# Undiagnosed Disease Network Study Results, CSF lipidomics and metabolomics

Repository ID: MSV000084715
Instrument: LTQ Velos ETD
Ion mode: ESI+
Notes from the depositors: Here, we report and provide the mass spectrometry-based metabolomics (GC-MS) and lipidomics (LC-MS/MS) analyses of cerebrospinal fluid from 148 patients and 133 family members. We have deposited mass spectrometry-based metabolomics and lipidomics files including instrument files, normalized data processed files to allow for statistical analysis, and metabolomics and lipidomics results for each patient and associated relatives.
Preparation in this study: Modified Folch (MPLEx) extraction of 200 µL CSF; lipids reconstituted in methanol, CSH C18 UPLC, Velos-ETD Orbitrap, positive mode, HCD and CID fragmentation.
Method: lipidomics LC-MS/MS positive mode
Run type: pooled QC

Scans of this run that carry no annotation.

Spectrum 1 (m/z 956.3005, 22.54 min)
>70%: 237.0803
30-70%: 238.0809 239.0769
<10%: 163.0611 223.0652 240.0785 311.0991

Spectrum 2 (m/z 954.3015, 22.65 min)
>70%: 237.0800
10-30%: 238.0808 239.0765
<10%: 163.0603 223.0642

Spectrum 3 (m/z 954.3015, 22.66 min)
>70%: 905.2249
<10%: 237.0339

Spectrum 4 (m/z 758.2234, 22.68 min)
>70%: 281.0522 341.0190
30-70%: 149.0454 221.0851 299.0627 355.0710 359.0299 415.0381
10-30%: 147.0662 225.0437 239.0958 326.9666 344.9774 429.0902

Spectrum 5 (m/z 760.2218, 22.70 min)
>70%: 149.0453 184.0740 281.0522
30-70%: 221.0851 282.0528 283.0494 299.0627 341.0190 342.0192 343.0166 355.0714 359.0302 415.0385 417.0357

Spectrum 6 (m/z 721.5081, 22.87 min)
>70%: 721.5087
10-30%: 661.3768 703.3709
<10%: 461.3194 481.1351 483.4319 575.0836 633.4448 636.2662 637.1352 663.4529 665.4831 685.4807 704.5803

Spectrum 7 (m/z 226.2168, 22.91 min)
>70%: 86.0884 100.1117 226.2130
30-70%: 141.1294 166.1401 167.2013
10-30%: 168.1425 208.1742
<10%: 72.0218 150.1504 169.1423 180.1231 209.1933

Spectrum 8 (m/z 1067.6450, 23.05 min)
>70%: 899.4588 955.5192
30-70%: 843.3980
10-30%: 1011.5880
<10%: 189.0188 295.9048 425.9424 498.8829 560.3655 658.0583 660.5045 774.5956 776.6274 787.3450

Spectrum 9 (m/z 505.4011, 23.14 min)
>70%: 497.1187
30-70%: 487.5105
10-30%: 253.0889 445.3273 447.4490 464.2845 488.3959
<10%: 375.4045 407.3517 417.3633 426.3018 469.6911 475.7339 489.6906

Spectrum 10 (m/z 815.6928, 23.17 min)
>70%: 184.0762
30-70%: 797.7037
10-30%: 185.0350
<10%: 186.0090 796.5887

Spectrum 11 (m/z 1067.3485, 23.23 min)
>70%: 1011.6014
10-30%: 955.5458

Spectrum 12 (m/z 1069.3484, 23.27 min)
>70%: 787.5951 788.6785 1013.5563
30-70%: 760.5601 785.5773 1050.9838
10-30%: 784.6816 957.8656 984.7796 993.5050 1010.9141 1014.1944 1037.0436 1051.8308

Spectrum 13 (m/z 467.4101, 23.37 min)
>70%: 467.4114
10-30%: 183.1591 211.1938
<10%: 95.0627 97.1067 109.0872 123.0877 193.2281 449.3344

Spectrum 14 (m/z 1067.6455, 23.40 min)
>70%: 955.5206
10-30%: 899.4590 1011.5846

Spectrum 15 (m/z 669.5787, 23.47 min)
>70%: 283.2218 311.2594 312.2903
30-70%: 284.2145
10-30%: 613.2935 651.6193
<10%: 584.7791 609.3433 610.4971 611.4564 624.6415 633.3176 652.5114 660.3038

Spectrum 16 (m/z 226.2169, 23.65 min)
>70%: 86.1162 100.1279 166.1099
30-70%: 141.1332 167.1856 208.1356
10-30%: 123.0413
<10%: 68.9103 150.1719 155.1934 180.1945 184.2026

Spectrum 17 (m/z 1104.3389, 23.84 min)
>70%: 1055.1584
<10%: 1053.6703

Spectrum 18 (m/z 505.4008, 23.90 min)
>70%: 497.0027 505.4057
30-70%: 487.3206
10-30%: 445.1483 447.3045 488.3560
<10%: 329.3020 421.1289 448.5196 449.1738 460.2771 470.4305

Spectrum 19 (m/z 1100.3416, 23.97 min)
>70%: 1052.4221
10-30%: 755.6082 756.5842 1051.2946 1083.0649
<10%: 237.0568 532.9150 757.5572 1016.5937 1038.0304 1042.2017 1044.1445 1083.9193

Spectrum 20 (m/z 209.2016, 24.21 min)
>70%: 182.1985 191.0488
30-70%: 139.1102 149.1023 166.9320
10-30%: 100.1362 152.1509 153.1068 192.2457
<10%: 124.0983

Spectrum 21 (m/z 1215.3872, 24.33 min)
>70%: 1003.0346 1155.0815
30-70%: 838.0463 847.4706 851.8179 893.0477 987.7936 1096.0308 1098.6372 1130.2683 1134.7131 1153.3646 1198.0574 1199.0109

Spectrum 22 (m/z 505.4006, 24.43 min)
>70%: 497.0270 505.3992
30-70%: 487.3250
10-30%: 445.1470 447.2371 488.3037
<10%: 283.0882 417.2997 420.1761 420.9863 427.8909 469.2465 470.2107

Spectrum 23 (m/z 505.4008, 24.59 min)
>70%: 496.9872
30-70%: 487.3695
10-30%: 488.2510
<10%: 209.0388 253.3103 445.2272 447.0837 469.3385

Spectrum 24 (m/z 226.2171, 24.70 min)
>70%: 86.0949 100.1059 166.1021
30-70%: 141.0851 208.1070
10-30%: 123.1533
<10%: 127.1128 140.1546 169.1804 180.1984 209.2283

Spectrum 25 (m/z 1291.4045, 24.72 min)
>70%: 918.6768 1126.1039 1273.1586 1274.0374
30-70%: 644.4380 775.3615 1037.5765 1185.7021 1205.9695 1227.7323 1230.8171 1233.4308 1253.1489 1265.0410

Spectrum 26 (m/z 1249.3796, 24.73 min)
>70%: 237.0800
10-30%: 223.0650 238.0809
<10%: 416.2535

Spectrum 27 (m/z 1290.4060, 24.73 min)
>70%: 1158.6757 1205.3066
30-70%: 627.6681 1059.7250 1153.9208 1163.7773 1174.3641 1190.1960 1230.5525 1231.2451 1246.5128 1272.2737
10-30%: 1244.4626 1254.1125

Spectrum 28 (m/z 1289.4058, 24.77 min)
>70%: 1204.9326
30-70%: 1231.0171 1253.1104 1271.7133
10-30%: 898.7521 941.6394 1004.7785 1123.3677 1149.6526 1156.5474 1173.6311 1214.7324 1246.2441 1270.9589

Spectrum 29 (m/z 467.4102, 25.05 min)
>70%: 183.1998 211.1926
30-70%: 109.1143
10-30%: 111.1399 123.1142
<10%: 97.1347 193.2104

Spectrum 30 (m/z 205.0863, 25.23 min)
>70%: 205.0869
10-30%: 104.9607

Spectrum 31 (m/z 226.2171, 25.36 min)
>70%: 86.1020 100.1365 226.2144
30-70%: 141.1117 166.0695 167.1478
10-30%: 123.1235 208.1809 209.1472
<10%: 125.9858 127.1267 140.1012 169.2198 184.1472

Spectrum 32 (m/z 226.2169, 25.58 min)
>70%: 86.1191 100.0991 166.1240
30-70%: 141.1180 167.1506 208.1557
10-30%: 150.1696 168.1470
<10%: 99.1266 126.1154 140.1218 155.1506 185.0583 209.0672

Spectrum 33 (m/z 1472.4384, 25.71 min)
>70%: 1423.3945
30-70%: 1422.6074
10-30%: 1421.8425
<10%: 1200.5635 1201.3684 1420.9641

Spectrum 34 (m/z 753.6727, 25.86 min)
>70%: 735.7329 736.5566
30-70%: 392.3985 393.3414
10-30%: 454.5062 611.1232 693.5700 694.5259 695.5621 717.8323 734.9319 744.8820
<10%: 525.3191 637.2175

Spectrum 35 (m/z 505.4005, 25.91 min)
>70%: 496.8021
30-70%: 252.9958 487.3752 497.4678
10-30%: 421.1535 445.1728 447.3027 449.3317 461.4248 488.2590
<10%: 347.1105 363.3292 446.3596 475.9106

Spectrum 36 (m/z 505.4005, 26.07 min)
>70%: 496.9968
30-70%: 487.3777
10-30%: 253.0364 445.2084 447.1910 463.1697 488.3196
<10%: 222.9875 268.9447 277.2172 282.1811 405.3176 417.0528 469.0087

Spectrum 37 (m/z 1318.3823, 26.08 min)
>70%: 1256.0306 1300.9800
30-70%: 1229.5371 1259.7395 1261.1246 1269.9282 1283.1837 1301.9320 1308.6892
10-30%: 636.3652 877.4532 1054.9373 1166.4485 1190.6967

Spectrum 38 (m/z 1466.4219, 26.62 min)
>70%: 1449.3081 1450.0952
30-70%: 911.4631 996.9254 1055.0884 1099.8320 1120.1681 1161.8888 1165.1033 1382.2642 1401.2903 1403.8857 1425.2651 1430.0212

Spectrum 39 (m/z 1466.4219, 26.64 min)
>70%: 1448.3881
30-70%: 1237.5797 1262.9847 1298.4814 1358.2898 1395.2778 1406.8671 1407.8108 1417.7836 1431.3507
10-30%: 1360.9672 1364.9347 1408.7242 1417.0869

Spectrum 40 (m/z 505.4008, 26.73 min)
>70%: 497.1256
30-70%: 487.3261
10-30%: 253.0287 445.1776 447.2683 488.3584
<10%: 268.9739 283.2191 375.2723 387.1610 431.1961 446.2641 461.2672 469.2486

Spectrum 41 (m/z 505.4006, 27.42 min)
>70%: 497.0870
10-30%: 253.0942 417.0881 445.2184 447.2130 487.3559 488.3557
<10%: 269.0387 405.3337 420.9932 429.0859 431.2129 442.9855 446.2141

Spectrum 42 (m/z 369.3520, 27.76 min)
>70%: 243.1967
30-70%: 135.1306 147.1362 149.1514 161.1315 175.1506 189.1681 203.1666 215.1584 233.2503 257.2356 259.2491 273.2186 287.2864

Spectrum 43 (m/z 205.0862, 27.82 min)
>70%: 205.0860
10-30%: 180.0259

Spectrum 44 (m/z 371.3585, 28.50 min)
>70%: 162.1531 204.1780 234.2392 244.2206 245.1947 258.2675 259.1973 260.2661 289.2968
30-70%: 135.0672 136.0953 190.1695 235.2602 288.3222

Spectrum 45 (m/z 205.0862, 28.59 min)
>70%: 205.0871
10-30%: 153.8199

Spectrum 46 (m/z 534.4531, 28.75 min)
>70%: 516.4263 517.3804
30-70%: 185.9717 449.4727 476.3608 477.1733
10-30%: 377.3301 385.2708 420.4449 439.4575 471.1653 474.3325 475.1697 499.2367

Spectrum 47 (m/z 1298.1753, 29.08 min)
>70%: 1279.1306
30-70%: 673.7044
10-30%: 1064.1040 1102.1246 1210.5449 1224.3306 1235.7904 1240.0842 1247.5541 1281.1241
<10%: 1045.8326 1222.4249 1242.2318 1262.7999

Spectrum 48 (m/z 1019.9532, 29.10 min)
>70%: 369.3417
10-30%: 649.6662 651.6357 731.7357 737.7415
<10%: 689.6533

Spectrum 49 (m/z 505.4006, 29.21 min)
>70%: 497.1208 505.3961
30-70%: 487.3955
10-30%: 445.3005 447.2268 488.3753
<10%: 253.0572 362.9619 387.2924 420.0575 421.1666 429.2579 431.4983 469.4139

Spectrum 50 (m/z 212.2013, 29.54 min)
>70%: 72.0676 100.1272 141.1459
30-70%: 152.1514 153.1090 194.1740
10-30%: 123.1340 127.1416 195.1060
<10%: 124.1144 128.1383 138.1798 140.1569

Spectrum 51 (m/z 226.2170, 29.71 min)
>70%: 86.1142 166.1317
30-70%: 141.1418 167.1820
10-30%: 123.1131 168.1963 208.1637
<10%: 127.1599 150.1580 184.2130 185.0500

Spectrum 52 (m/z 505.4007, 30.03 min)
>70%: 496.8046 505.4025
30-70%: 487.3803 497.5260
10-30%: 387.1823 419.7479 445.1123 447.1307 488.3818
<10%: 355.0177 420.8372 445.9916 448.1357 469.4843

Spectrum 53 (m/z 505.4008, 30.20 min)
>70%: 497.0342
30-70%: 487.3605
10-30%: 445.3227 447.1752 488.4024
<10%: 355.8565 417.2492 420.0293 421.0347 428.3467 437.3548 445.9718 448.1308 462.3982

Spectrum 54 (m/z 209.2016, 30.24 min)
>70%: 149.0199 182.2039 191.0795
30-70%: 139.1022 167.1146
10-30%: 152.1590 166.2161
<10%: 168.0388

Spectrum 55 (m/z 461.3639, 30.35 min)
>70%: 141.1294 289.1993 303.1109
30-70%: 85.0817 99.1035 155.1301 307.1757
10-30%: 321.2380 403.2275
<10%: 113.1124 149.0876 401.2055 443.3318 452.8483

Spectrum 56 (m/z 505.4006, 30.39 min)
>70%: 497.0754
10-30%: 421.1062 445.0605 446.1438 447.2771 487.4170 488.4224
<10%: 320.0219 387.2294 420.2315 448.2564 469.5351 498.1579

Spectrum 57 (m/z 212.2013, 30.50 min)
>70%: 100.0799 141.0833 212.1976
30-70%: 152.1252 153.0749
10-30%: 123.1597 126.0332 170.1507 194.2501 195.1682
<10%: 58.0859 108.1194 140.0951 166.1127

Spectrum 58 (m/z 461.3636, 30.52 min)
>70%: 141.0823 289.0892 303.1046
30-70%: 85.0705 99.0960 155.1091 307.1394 321.1464
10-30%: 403.0184
<10%: 83.0947 113.0941 149.0258 401.1288 443.1794

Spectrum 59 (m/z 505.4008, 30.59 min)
>70%: 505.3997
30-70%: 487.4217 496.8905 497.5485
10-30%: 420.9791 445.2921 447.2461 488.5174
<10%: 371.1437 379.3382 419.8957 429.3094 446.1439 463.3405

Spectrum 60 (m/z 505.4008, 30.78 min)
>70%: 497.0969
30-70%: 487.4113
10-30%: 420.0723 445.2299 446.1870 447.2435 488.3556
<10%: 387.2339 389.1894 393.3018 448.0590 461.2815 469.3370
